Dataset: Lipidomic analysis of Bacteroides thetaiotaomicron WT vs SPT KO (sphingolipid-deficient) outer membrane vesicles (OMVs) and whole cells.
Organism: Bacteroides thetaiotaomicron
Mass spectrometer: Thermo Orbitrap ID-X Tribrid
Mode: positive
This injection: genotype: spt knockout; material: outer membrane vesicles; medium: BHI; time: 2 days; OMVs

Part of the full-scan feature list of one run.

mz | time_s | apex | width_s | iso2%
581.454 | 496 | 6.5e5 | 3 | 9
535.433 | 498 | 6.1e6 | 6 | 6
530.478 | 498 | 1.2e6 | 3 | -
1047.878 | 498 | 5.0e5 | 3 | 26
953.742 | 498 | 3.8e5 | 4 | 20
551.408 | 498 | 3.4e5 | 5 | -
680.547 | 499 | 4.2e5 | 3 | -
536.166 | 499 | 7.0e5 | 3 | 21
497.397 | 501 | 6.7e5 | 3 | 6
568.494 | 504 | 2.5e6 | 3 | 6
523.520 | 506 | 2.0e6 | 4 | 6
545.502 | 506 | 5.1e5 | 3 | 7
550.629 | 507 | 1.0e6 | 3 | 8
690.507 | 507 | 1.2e6 | 3 | 9
678.507 | 509 | 2.4e7 | 3 | 9
700.489 | 509 | 2.2e6 | 3 | 9
716.454 | 509 | 8.0e5 | 3 | 9
784.442 | 509 | 7.5e5 | 3 | 8
722.471 | 509 | 6.5e5 | 3 | 9
762.460 | 509 | 5.4e5 | 3 | 12
537.488 | 509 | 5.0e5 | 3 | 8
1356.006 | 509 | 4.9e5 | 2 | 33
669.542 | 513 | 1.2e6 | 6 | 9
549.449 | 513 | 7.3e6 | 4 | 6
509.457 | 513 | 1.3e6 | 5 | 6
544.494 | 513 | 2.0e6 | 4 | 7
923.689 | 513 | 3.8e5 | 4 | 25
473.339 | 514 | 2.7e6 | 3 | 6
451.357 | 514 | 2.7e6 | 3 | -
452.363 | 514 | 1.8e6 | 3 | 3
537.395 | 515 | 1.5e6 | 3 | 4
515.413 | 515 | 1.2e6 | 3 | 5
532.440 | 515 | 8.7e5 | 3 | 5
575.341 | 519 | 5.0e5 | 9 | -
692.523 | 521 | 6.7e6 | 3 | 9
714.505 | 521 | 6.4e5 | 3 | -
559.517 | 521 | 2.9e7 | 3 | 6
977.826 | 521 | 8.2e5 | 3 | 18
575.491 | 521 | 7.8e5 | 3 | -
537.535 | 522 | 1.3e8 | 3 | 7
1074.064 | 522 | 7.4e6 | 2 | 30
595.589 | 522 | 4.4e6 | 3 | 6
1096.045 | 522 | 4.2e6 | 2 | 30
282.280 | 522 | 7.4e5 | 2 | -
683.557 | 524 | 1.3e6 | 3 | 10
585.449 | 524 | 3.5e5 | 3 | 8
524.476 | 525 | 3.4e5 | 6 | -
609.486 | 526 | 7.3e5 | 3 | 9
523.472 | 527 | 9.7e5 | 6 | -
563.465 | 527 | 6.6e6 | 5 | 7
558.510 | 527 | 2.0e6 | 4 | -
299.258 | 527 | 6.2e5 | 3 | -
1103.940 | 527 | 4.6e5 | 3 | 27
981.773 | 527 | 3.8e5 | 6 | 20
754.620 | 528 | 7.5e5 | 3 | 14
563.551 | 532 | 7.0e5 | 7 | 8
663.517 | 534 | 3.8e5 | 3 | 11
780.635 | 535 | 1.0e6 | 3 | 13
718.539 | 535 | 6.9e5 | 3 | 9
551.551 | 536 | 6.7e6 | 3 | 7
573.533 | 536 | 2.1e6 | 3 | 6
706.539 | 537 | 9.4e5 | 3 | 10
577.480 | 541 | 5.9e6 | 3 | 7
572.525 | 541 | 1.9e6 | 3 | -
537.488 | 541 | 7.0e5 | 5 | 7
610.184 | 542 | 1.9e6 | 3 | 33
565.566 | 550 | 2.9e8 | 3 | 8
587.549 | 550 | 5.4e7 | 3 | 7
1130.126 | 550 | 2.6e7 | 2 | 32
1152.108 | 550 | 1.3e7 | 2 | 33
623.620 | 550 | 7.0e6 | 3 | 9
1005.857 | 550 | 1.1e6 | 3 | 21
566.543 | 550 | 7.8e5 | 3 | -
282.280 | 550 | 4.9e5 | 3 | -
603.522 | 551 | 9.4e5 | 3 | -
310.311 | 551 | 7.7e5 | 2 | -
1118.019 | 552 | 9.9e5 | 3 | 31
548.504 | 553 | 2.9e7 | 3 | 7
553.459 | 553 | 1.3e7 | 4 | 7
475.415 | 553 | 6.4e6 | 3 | 6
419.352 | 553 | 2.7e6 | 3 | 4
531.477 | 553 | 9.9e5 | 3 | 9
591.496 | 553 | 6.9e5 | 5 | 8
971.768 | 553 | 5.3e5 | 3 | 26
1083.929 | 553 | 4.7e5 | 3 | 29
586.541 | 553 | 3.5e5 | 3 | -
569.433 | 553 | 1.2e6 | 4 | 6
721.507 | 556 | 6.8e5 | 3 | 12
1215.906 | 556 | 3.7e5 | 3 | 41
1228.013 | 556 | 3.4e5 | 3 | 34
663.454 | 556 | 1.3e7 | 3 | 11
685.436 | 556 | 4.0e6 | 4 | 10
680.481 | 556 | 3.1e6 | 3 | 10
591.583 | 560 | 7.4e5 | 9 | 8
691.549 | 560 | 5.5e5 | 4 | 10
617.388 | 562 | 1.0e6 | 17 | -
579.582 | 563 | 5.8e6 | 3 | 8
601.565 | 563 | 1.7e6 | 3 | 8
594.573 | 576 | 3.7e5 | 3 | -
593.598 | 576 | 1.4e8 | 3 | 9
615.580 | 576 | 3.4e7 | 3 | 8
1186.188 | 576 | 8.4e6 | 2 | 36
1208.170 | 576 | 4.1e6 | 2 | 39
631.554 | 576 | 7.1e5 | 3 | -
1033.888 | 576 | 5.9e5 | 3 | 34
651.651 | 576 | 3.0e6 | 3 | 10
310.311 | 576 | 4.2e5 | 3 | -
684.203 | 578 | 2.0e6 | 3 | 44
679.431 | 580 | 1.6e6 | 3 | 8
701.413 | 580 | 1.3e6 | 3 | 10
607.614 | 588 | 8.0e5 | 3 | 10
621.629 | 600 | 3.1e6 | 3 | 9
643.611 | 600 | 1.0e6 | 2 | 8
647.459 | 603 | 5.4e6 | 3 | 10
669.441 | 603 | 9.7e5 | 3 | 11
685.415 | 603 | 4.1e5 | 4 | 7
758.222 | 611 | 1.4e6 | 3 | 50
555.511 | 637 | 3.8e5 | 3 | 8
832.241 | 641 | 9.2e5 | 3 | 61
330.337 | 657 | 5.9e5 | 51 | -
906.260 | 670 | 8.4e5 | 3 | 74
797.663 | 671 | 3.9e5 | 4 | 15
785.663 | 673 | 3.5e5 | 4 | 18
731.475 | 673 | 3.9e5 | 14 | -
806.724 | 679 | 3.4e5 | 5 | -
811.679 | 680 | 4.6e5 | 4 | 17
799.679 | 681 | 6.0e5 | 4 | 17
794.724 | 682 | 5.2e5 | 4 | 14
787.679 | 683 | 3.5e5 | 4 | -
820.739 | 688 | 5.3e5 | 4 | 17
825.694 | 689 | 7.0e5 | 5 | 18
813.695 | 690 | 6.7e5 | 4 | 16
808.739 | 690 | 5.7e5 | 4 | 17
796.739 | 692 | 4.5e5 | 4 | 23
801.695 | 693 | 5.1e5 | 4 | 14
834.755 | 696 | 3.6e5 | 5 | 25
980.278 | 697 | 9.5e5 | 3 | 75
839.710 | 697 | 5.1e5 | 5 | 18
827.710 | 699 | 8.3e5 | 4 | 16
822.755 | 699 | 6.6e5 | 5 | 16
815.710 | 701 | 4.6e5 | 4 | 17
810.755 | 701 | 3.8e5 | 4 | 26
853.726 | 705 | 5.2e5 | 6 | 19
848.770 | 705 | 4.4e5 | 5 | 18
841.726 | 707 | 4.6e5 | 5 | 19
836.770 | 707 | 3.8e5 | 5 | 17
824.771 | 711 | 5.0e5 | 3 | 21
829.726 | 711 | 4.8e5 | 4 | 19
905.757 | 712 | 3.5e5 | 3 | 19
850.786 | 716 | 3.8e5 | 5 | 18
855.742 | 716 | 4.7e5 | 5 | 24
881.757 | 720 | 5.3e5 | 4 | 18
876.802 | 721 | 4.1e5 | 4 | 23
1054.297 | 725 | 7.5e5 | 3 | 103
907.773 | 726 | 7.6e5 | 3 | 23
902.818 | 726 | 5.0e5 | 3 | 22
214.918 | 738 | 7.6e5 | 53 | -
1128.316 | 757 | 5.5e5 | 4 | 100
1202.335 | 795 | 4.0e5 | 5 | -
317.324 | 796 | 3.5e5 | 215 | -
508.882 | 801 | 3.9e5 | 94 | -
442.301 | 804 | 1.6e6 | 258 | -
214.918 | 807 | 1.6e6 | 51 | -
400.879 | 807 | 3.7e5 | 224 | -
316.321 | 808 | 1.8e6 | 270 | -
372.907 | 808 | 8.6e5 | 87 | -
455.313 | 808 | 4.6e5 | 225 | -
502.865 | 811 | 5.2e5 | 56 | -
246.944 | 812 | 6.8e5 | 71 | -
441.298 | 812 | 5.6e6 | 259 | -
364.908 | 812 | 9.8e5 | 102 | -
310.936 | 812 | 8.2e5 | 124 | -
480.850 | 812 | 8.0e5 | 67 | -
494.866 | 812 | 7.6e5 | 75 | -
418.880 | 812 | 4.7e5 | 98 | -
618.807 | 812 | 3.5e5 | 44 | -
288.290 | 812 | 4.5e6 | 262 | -
228.933 | 812 | 2.4e6 | 105 | -
296.921 | 812 | 1.4e6 | 103 | -
426.879 | 812 | 1.4e6 | 66 | -
344.876 | 812 | 1.1e6 | 44 | -
242.949 | 812 | 1.1e6 | 134 | -
474.833 | 812 | 8.2e5 | 40 | -
556.837 | 812 | 6.5e5 | 54 | -
624.824 | 812 | 4.6e5 | 55 | -
386.864 | 812 | 3.9e5 | 197 | -
214.918 | 814 | 1.8e6 | 21 | -
260.959 | 814 | 5.1e5 | 116 | -
378.924 | 814 | 4.8e5 | 118 | -
432.896 | 814 | 3.9e5 | 105 | -
488.849 | 815 | 8.9e5 | 51 | -
440.894 | 815 | 8.3e5 | 78 | -
610.808 | 815 | 5.1e5 | 56 | -
570.852 | 815 | 3.9e5 | 59 | -
672.779 | 815 | 3.5e5 | 39 | -
412.863 | 816 | 1.0e6 | 63 | -
358.891 | 817 | 1.5e6 | 55 | -
548.838 | 817 | 4.0e5 | 59 | -
740.766 | 817 | 3.4e5 | 46 | -
282.905 | 819 | 1.1e6 | 74 | -
